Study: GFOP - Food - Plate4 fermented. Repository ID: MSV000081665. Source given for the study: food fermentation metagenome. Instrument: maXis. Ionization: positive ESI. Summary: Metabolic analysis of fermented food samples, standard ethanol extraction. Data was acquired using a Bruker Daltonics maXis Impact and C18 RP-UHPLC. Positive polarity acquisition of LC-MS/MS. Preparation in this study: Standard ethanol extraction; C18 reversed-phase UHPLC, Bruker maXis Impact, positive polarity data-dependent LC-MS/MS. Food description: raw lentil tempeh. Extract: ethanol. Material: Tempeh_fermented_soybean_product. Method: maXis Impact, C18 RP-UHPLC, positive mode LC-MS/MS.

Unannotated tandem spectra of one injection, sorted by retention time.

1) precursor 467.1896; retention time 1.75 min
High: [467.189]
Low: [449.177, 371.163]

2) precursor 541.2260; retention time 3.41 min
High: [541.224]
Mid: [477.306, 521.297]
Low: [478.316]

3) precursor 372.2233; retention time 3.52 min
High: [162.090, 163.094]
Mid: [231.149, 232.152]
Low: [105.034, 86.095, 233.156, 164.099, 106.036, 84.082, 197.128]

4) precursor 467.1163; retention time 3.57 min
High: [303.050]
Low: [304.052, 329.085, 347.093, 467.123, 307.123, 182.082, 330.086, 191.078]

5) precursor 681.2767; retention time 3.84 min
High: [319.129, 301.119]
Mid: [320.134]
Low: [337.138, 204.065, 140.069, 259.110, 206.080, 622.033, 302.125, 335.126, 132.096, 353.115, 494.193]

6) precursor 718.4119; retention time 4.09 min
High: [244.128]
Mid: [362.207, 215.139, 187.143]
Low: [120.080, 245.130, 357.212, 363.208, 216.145, 147.077, 233.166, 476.297, 475.288, 572.336]

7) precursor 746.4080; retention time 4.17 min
High: [362.171, 461.241]
Mid: [187.107, 120.081, 215.101, 560.309, 462.246, 363.176]
Low: [433.246, 561.313, 247.145, 286.174, 317.147, 314.171]

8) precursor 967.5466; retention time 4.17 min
High: [781.445, 668.363, 782.450]
Mid: [967.547, 555.274, 456.208, 556.277, 468.244, 669.365, 369.179, 640.367]
Low: [783.450, 763.436, 357.142]

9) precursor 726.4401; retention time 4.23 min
High: [328.185, 427.255]
Mid: [187.108, 215.102, 300.188]
Low: [428.260, 423.235, 329.190, 540.341, 216.105, 441.271, 188.110, 213.160, 541.333]

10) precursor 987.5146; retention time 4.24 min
High: [801.414, 987.512]
Mid: [702.342, 802.415, 456.208, 603.276, 703.349, 357.139]
Low: [773.421, 674.352, 783.405, 687.264, 428.214, 303.050]

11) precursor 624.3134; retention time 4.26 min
High: [622.028]
Mid: [624.313]
Low: [540.005, 477.989, 558.019, 466.208, 475.994, 393.973, 455.984, 146.061, 413.975, 331.953, 114.091, 415.974]

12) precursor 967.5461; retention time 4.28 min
High: [781.446, 668.361, 967.545]
Mid: [782.448, 569.294, 669.364, 456.208]
Low: [369.178, 482.259, 581.329, 357.141, 570.295, 541.299, 783.449]
